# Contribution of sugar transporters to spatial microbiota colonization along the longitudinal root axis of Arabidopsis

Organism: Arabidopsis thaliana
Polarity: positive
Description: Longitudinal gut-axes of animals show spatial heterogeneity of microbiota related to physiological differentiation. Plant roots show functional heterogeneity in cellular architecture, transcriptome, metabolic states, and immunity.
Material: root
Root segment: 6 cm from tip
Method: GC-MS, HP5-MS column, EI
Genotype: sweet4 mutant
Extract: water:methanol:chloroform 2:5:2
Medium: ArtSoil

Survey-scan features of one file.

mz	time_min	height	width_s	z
122.0	7.07	2.1e3	1	-
71.1	7.13	1.7e4	2	-
164.0	7.13	1.3e4	2	-
176.0	7.13	1.2e4	1	-
85.1	7.13	9.1e3	2	-
99.1	7.13	9.0e3	2	-
189.1	7.13	7.9e3	2	-
151.0	7.13	7.8e3	2	-
114.0	7.13	7.0e3	1	-
143.0	7.13	5.4e3	4	-
165.0	7.13	5.1e3	2	1
106.0	7.13	3.9e3	2	-
84.0	7.13	3.5e3	2	-
137.0	7.13	2.4e3	2	-
188.0	7.13	1.4e4	1	-
158.0	7.13	1.4e4	1	-
113.0	7.13	7.0e3	2	-
129.0	7.13	4.4e3	2	-
128.0	7.13	2.1e3	2	-
177.0	7.14	5.9e3	2	-
81.0	7.16	6.3e3	2	-
111.0	7.16	3.9e3	2	-
157.0	7.16	5.6e3	2	-
113.1	7.17	7.2e3	2	-
112.0	7.17	2.9e3	2	-
98.0	7.17	3.3e3	2	-
160.0	7.20	2.1e3	2	-
71.1	7.21	1.7e4	2	-
101.0	7.21	5.8e3	2	-
129.1	7.21	3.9e3	2	-
116.0	7.21	3.4e3	2	-
173.0	7.21	3.0e3	2	-
111.0	7.22	2.8e3	2	-
137.0	7.26	4.1e3	1	-
138.0	7.26	1.9e3	2	-
146.1	7.27	7.0e3	2	-
171.0	7.27	3.1e3	1	-
188.1	7.27	7.3e3	1	1
170.1	7.27	4.6e3	1	-
129.0	7.27	2.6e3	2	-
165.0	7.28	2.4e3	2	1
355.1	7.28	4.2e3	1	1
152.0	7.29	4.6e3	2	1
267.0	7.29	3.6e3	2	-
71.1	7.32	8.6e3	2	-
85.1	7.32	7.7e3	2	-
99.1	7.32	2.3e3	2	-
191.0	7.33	2.1e3	2	1
201.1	7.36	2.2e3	3	-
187.1	7.39	1.3e4	1	1
117.0	7.39	8.5e3	2	-
129.0	7.39	2.7e3	3	-
355.0	7.42	2.2e3	2	1
267.0	7.42	2.1e3	2	1
114.0	7.44	6.5e3	1	-
231.1	7.44	2.9e3	1	-
179.0	7.44	2.5e3	3	-
216.1	7.44	1.6e4	1	1
188.1	7.44	1.5e4	1	1
133.0	7.44	6.3e3	2	-
115.0	7.44	2.6e3	2	-
146.1	7.45	4.1e3	1	-
116.0	7.45	2.0e3	2	-
102.0	7.45	2.4e3	2	-
82.5	7.46	3.2e3	2	-
178.0	7.46	3.1e3	1	-
104.0	7.46	1.9e3	2	-
165.0	7.47	1.4e4	1	1
106.0	7.47	6.2e3	2	-
195.1	7.47	5.2e3	1	1
150.0	7.47	2.3e3	3	-
172.0	7.51	3.5e3	2	-
103.0	7.51	6.8e3	3	-
189.0	7.51	3.1e3	2	-
191.0	7.52	4.0e3	1	-
142.1	7.52	2.5e3	2	-
285.0	7.52	1.9e3	1	-
207.0	7.52	1.2e4	2	1
146.1	7.52	9.3e3	2	-
170.1	7.52	5.8e3	2	-
266.0	7.52	3.6e3	1	-
267.0	7.52	3.2e3	2	1
251.0	7.52	3.0e3	1	1
204.9	7.52	2.3e3	1	-
250.0	7.52	2.2e3	1	-
171.0	7.52	2.2e3	1	-
265.0	7.52	1.2e4	1	-
188.1	7.52	7.5e3	1	-
248.9	7.52	7.1e3	1	-
187.1	7.52	5.3e3	1	-
117.0	7.54	4.6e3	4	-
82.0	7.55	2.8e3	2	-
109.0	7.55	2.6e3	2	-
97.1	7.55	4.5e3	2	-
68.1	7.55	3.1e3	2	-
113.0	7.56	4.9e3	2	-
135.0	7.56	1.2e4	2	-
195.0	7.56	1.2e4	1	1
98.0	7.56	9.6e3	2	-
89.0	7.56	6.2e3	2	-
119.0	7.56	4.2e3	2	-
137.0	7.56	4.1e3	1	1
115.0	7.56	3.3e3	2	-
166.9	7.56	2.5e3	2	-
151.0	7.56	2.4e3	2	-
225.0	7.56	3.1e3	1	1
180.9	7.56	2.7e3	1	1
120.9	7.56	2.7e3	1	1
210.0	7.56	2.2e3	1	-
166.0	7.59	2.2e3	2	-
103.0	7.67	1.2e4	2	-
119.0	7.67	6.4e3	2	-
104.0	7.67	5.6e3	1	-
80.6	7.67	4.1e3	1	-
116.0	7.67	3.9e3	2	-
171.0	7.67	3.2e3	2	-
88.0	7.67	2.6e3	2	-
162.0	7.67	2.1e3	2	-
218.1	7.68	7.9e3	1	1
146.1	7.68	7.8e3	2	-
86.0	7.68	7.6e3	2	-
191.1	7.68	5.9e3	1	1
117.0	7.68	5.6e3	2	-
100.0	7.68	5.1e3	2	-
101.0	7.68	3.8e3	2	-
115.0	7.68	2.5e3	2	-
61.0	7.68	2.4e3	2	-
189.0	7.68	2.0e3	1	-
204.0	7.68	1.9e3	2	-
225.0	7.69	4.2e3	1	1
227.0	7.69	3.3e3	1	1
237.0	7.69	3.2e3	1	1
253.0	7.69	1.0e4	1	1
172.0	7.71	3.4e3	2	1
231.0	7.71	2.3e3	1	1
216.0	7.72	6.5e3	1	-
188.0	7.72	5.1e3	2	-
114.0	7.72	2.1e3	2	-
126.1	7.73	8.8e3	2	-
128.0	7.73	2.4e3	2	-
82.0	7.73	2.3e3	2	-
99.1	7.73	1.8e4	2	-
98.1	7.73	1.8e4	1	-
113.1	7.73	1.5e4	1	-
112.1	7.73	1.2e4	2	-
83.1	7.73	7.4e3	2	-
141.1	7.73	7.3e3	2	1
97.1	7.73	5.3e3	1	-
140.2	7.73	3.1e3	2	-
68.1	7.73	2.2e3	2	-
67.0	7.74	2.6e3	3	-
89.0	7.77	2.3e3	2	-
117.0	7.79	4.9e3	2	-
201.1	7.79	3.4e3	1	1
85.1	7.80	9.0e3	2	-
112.1	7.81	9.6e3	2	-
181.0	7.81	8.2e3	2	1
82.0	7.81	2.4e3	2	-
139.0	7.83	3.0e3	2	-
233.0	7.84	2.1e3	1	1
85.1	7.86	8.1e3	2	-
89.0	7.86	2.4e3	2	-
71.1	7.89	1.3e4	2	-
98.1	7.89	4.0e3	2	-
113.1	7.89	3.6e3	2	-
112.1	7.89	3.6e3	2	-
99.0	7.89	3.4e3	2	-
95.0	7.91	2.5e3	4	-
72.1	7.92	1.2e4	2	-
285.1	7.92	1.2e4	1	1
91.0	7.92	6.9e3	1	-
116.0	7.92	4.9e3	2	-
108.0	7.92	4.6e3	2	-
63.0	7.92	4.1e3	2	-
88.0	7.92	3.0e3	2	-
198.0	7.92	2.6e3	1	-
61.0	7.92	2.2e3	3	-
109.0	7.92	2.1e3	2	-
194.9	7.92	2.1e3	1	1
232.0	7.92	2.0e3	1	-
118.0	7.93	6.9e3	2	-
142.9	7.93	3.8e3	2	-
86.0	7.93	3.2e3	2	-
200.0	7.93	2.0e3	2	1
132.0	7.93	5.9e3	2	-
83.1	7.93	3.5e3	2	-
215.1	7.94	8.9e3	1	1
265.0	7.96	1.8e3	1	-
281.0	7.96	1.7e4	1	1
117.0	7.96	1.0e4	2	-
369.1	7.96	5.3e3	1	-
370.1	7.96	2.4e3	1	-
85.1	7.98	8.8e3	2	-
70.1	7.98	6.1e3	2	-
71.1	7.99	1.2e4	2	-
141.1	7.99	3.5e3	2	-
99.1	7.99	3.4e3	2	-
140.1	7.99	2.6e3	2	-
156.0	7.99	7.4e3	2	-
86.0	7.99	3.4e3	2	-
112.0	7.99	2.2e3	2	-
133.0	7.99	7.4e3	2	-
103.0	7.99	5.7e3	2	-
142.1	7.99	3.5e3	2	-
100.0	7.99	1.5e4	2	-
246.1	7.99	6.3e3	2	1
128.1	7.99	5.5e3	2	-
101.0	7.99	3.7e3	2	-
129.1	7.99	3.6e3	2	-
114.0	7.99	2.1e3	2	-
169.0	8.03	1.1e4	1	-
170.0	8.03	2.6e3	1	-
193.1	8.03	5.4e3	1	1
87.0	8.04	2.4e3	3	-
105.1	8.04	5.2e3	2	-
133.1	8.05	1.0e4	2	-
169.0	8.08	8.2e3	2	1
227.1	8.09	3.7e3	2	1
217.0	8.09	2.4e3	1	1
211.0	8.10	5.8e3	2	1
255.0	8.10	2.4e3	1	1
159.1	8.11	3.9e3	2	-
180.0	8.15	4.2e3	1	-
379.0	8.15	2.7e3	1	1
265.0	8.16	5.4e3	1	1
248.9	8.16	3.7e3	1	1
370.1	8.16	8.0e3	1	-
207.0	8.16	7.1e3	1	1
371.1	8.16	5.3e3	1	1
74.1	8.18	9.3e3	2	-
132.0	8.18	5.4e3	2	-
87.0	8.18	6.7e3	2	-
186.1	8.18	5.7e3	2	1
204.1	8.18	4.4e3	2	-
101.0	8.18	2.9e3	2	-
64.0	8.18	2.7e3	2	-
114.0	8.18	2.4e3	2	-
157.0	8.18	2.3e3	1	-
99.0	8.19	1.6e4	2	-
146.1	8.19	1.1e4	2	-
100.0	8.19	7.5e3	2	-
155.0	8.19	2.2e3	2	-
174.1	8.19	1.0e4	2	-
96.0	8.21	2.0e3	2	-
209.0	8.21	2.1e3	1	1
144.0	8.25	1.9e3	2	-
248.1	8.26	6.7e3	2	1
106.1	8.27	8.2e3	2	-
89.9	8.27	1.9e3	2	-
103.0	8.28	1.0e4	2	-
101.0	8.28	7.2e3	2	-
191.1	8.28	5.3e3	2	1
88.0	8.28	4.0e3	2	-
89.0	8.28	3.8e3	3	-
145.0	8.28	3.1e3	1	-
205.0	8.28	2.5e3	2	1
104.0	8.28	2.1e3	2	-
66.9	8.28	1.9e3	15	-
61.0	8.28	1.9e3	2	-
95.0	8.28	2.7e3	2	-
100.0	8.28	6.0e3	4	-
194.0	8.32	4.3e3	2	-
228.0	8.32	2.1e3	1	-
181.0	8.33	3.0e3	2	-
110.0	8.33	1.2e4	2	-
336.0	8.33	6.4e3	2	1
241.0	8.33	3.4e3	2	-
242.1	8.33	2.8e3	1	-
210.9	8.33	2.0e3	2	1
113.1	8.36	4.2e3	2	-
155.1	8.36	2.4e3	2	-
112.0	8.36	1.8e3	2	-
144.0	8.36	2.4e3	1	-
217.0	8.37	2.7e3	2	-
140.1	8.39	1.9e3	2	-
65.0	8.42	1.4e4	2	-
80.0	8.42	1.2e4	2	-
64.1	8.42	6.2e3	2	-
160.0	8.42	2.8e3	2	-
89.0	8.42	2.0e3	3	-
66.0	8.42	1.5e4	2	-
115.1	8.42	1.2e4	2	-
119.1	8.42	9.3e3	2	1
105.1	8.42	9.0e3	2	-
159.1	8.42	6.4e3	3	-
128.1	8.42	6.4e3	2	-
129.0	8.42	5.9e3	4	-
145.1	8.42	5.0e3	2	-
104.0	8.43	2.2e3	3	-
102.0	8.44	1.9e3	3	-
100.0	8.44	6.2e3	2	-
113.1	8.44	4.5e3	3	-
101.0	8.44	2.4e3	3	-
188.0	8.44	1.9e3	2	-
133.0	8.44	1.1e4	3	-
103.0	8.44	1.0e4	2	-
144.0	8.44	9.6e3	2	-
146.1	8.44	8.1e3	2	-
219.1	8.44	6.4e3	1	1
118.0	8.44	4.2e3	4	-
158.0	8.44	2.4e3	2	-
234.1	8.45	4.6e3	2	-
114.0	8.45	2.3e3	2	-
61.0	8.45	2.1e3	3	-
88.0	8.45	2.1e3	3	-
70.1	8.45	5.8e3	2	-
71.1	8.45	1.8e4	2	-
84.1	8.45	6.7e3	2	-
99.1	8.45	6.4e3	2	-
141.1	8.45	4.7e3	2	-
155.1	8.45	3.1e3	2	-
97.0	8.45	2.7e3	2	-
66.9	8.46	2.6e3	2	-
228.0	8.48	5.8e3	1	1
98.1	8.49	3.8e3	2	-
125.0	8.49	2.5e3	2	-
171.1	8.50	4.2e3	2	1
211.1	8.50	2.6e3	2	1
102.0	8.51	2.2e3	2	-
186.0	8.52	2.9e3	2	1
116.0	8.57	3.0e3	2	-
115.0	8.57	2.9e3	2	-
133.0	8.57	1.6e4	2	-
262.1	8.57	1.2e4	1	1
114.0	8.57	6.1e3	2	-
117.0	8.57	5.6e3	2	-
172.0	8.57	5.6e3	1	-
87.0	8.57	5.1e3	2	-
119.0	8.57	2.4e3	2	-
144.0	8.57	2.3e3	2	-
88.0	8.57	2.2e3	2	-
188.0	8.57	3.6e3	2	-
158.0	8.57	2.4e3	1	-
259.0	8.58	3.9e3	1	-
189.0	8.58	2.7e3	2	-
128.0	8.58	2.9e3	2	-
180.0	8.58	2.3e3	2	-
232.1	8.62	7.0e3	1	1
102.1	8.62	6.1e3	2	-
100.0	8.62	4.0e3	2	-
260.1	8.62	2.8e3	1	-
99.1	8.64	8.5e3	2	-
84.1	8.64	8.2e3	2	-
155.1	8.64	6.6e3	2	-
173.1	8.64	5.9e3	2	-
128.1	8.64	5.0e3	2	-
83.1	8.64	4.6e3	2	-
111.0	8.64	2.1e3	3	-
68.0	8.64	1.9e3	2	-
156.1	8.64	4.3e3	2	-
112.0	8.64	3.2e3	3	-
97.0	8.64	2.8e3	3	-
113.1	8.65	1.0e4	3	-
126.0	8.65	8.8e3	3	-
98.0	8.65	2.3e3	4	-
204.1	8.65	1.5e4	1	-
129.1	8.65	1.1e4	2	-
217.1	8.65	6.0e3	2	-
293.1	8.65	4.6e3	1	1
116.0	8.65	1.5e4	2	-
203.0	8.65	1.2e4	2	-
70.1	8.65	1.0e4	3	-
101.0	8.65	8.4e3	2	-
373.1	8.65	7.7e3	2	1
88.0	8.65	3.5e3	2	-
92.0	8.65	1.9e3	2	-
107.0	8.66	1.7e4	2	1
145.0	8.66	1.6e4	2	-
89.0	8.66	1.3e4	2	-
175.0	8.66	1.2e4	2	-
91.0	8.66	8.0e3	2	-
102.0	8.66	7.0e3	2	-
237.0	8.66	5.4e3	2	-
162.0	8.66	2.6e3	1	-
295.1	8.66	2.4e3	2	-
239.0	8.66	1.7e4	2	1
178.0	8.66	1.6e4	2	-
61.0	8.66	1.6e4	2	1
120.0	8.66	1.5e4	2	-
180.0	8.66	1.3e4	2	-
104.0	8.66	1.3e4	2	-
176.0	8.66	9.3e3	2	-
161.0	8.66	8.9e3	2	-
387.1	8.66	7.8e3	1	-
139.0	8.66	7.1e3	1	-
224.1	8.66	6.7e3	1	-
89.8	8.66	6.6e3	2	-
106.0	8.66	5.4e3	2	-
252.0	8.66	4.4e3	1	-
143.0	8.66	4.4e3	2	-
388.1	8.66	3.5e3	1	-
96.0	8.66	3.2e3	3	-
311.1	8.66	2.8e3	2	-
93.0	8.66	2.6e3	2	-
312.0	8.66	2.0e3	1	-
359.0	8.66	1.9e3	2	1
281.0	8.66	2.2e3	2	-
110.0	8.70	4.6e3	8	-
224.0	8.70	4.1e3	2	-
254.1	8.70	4.0e3	2	-
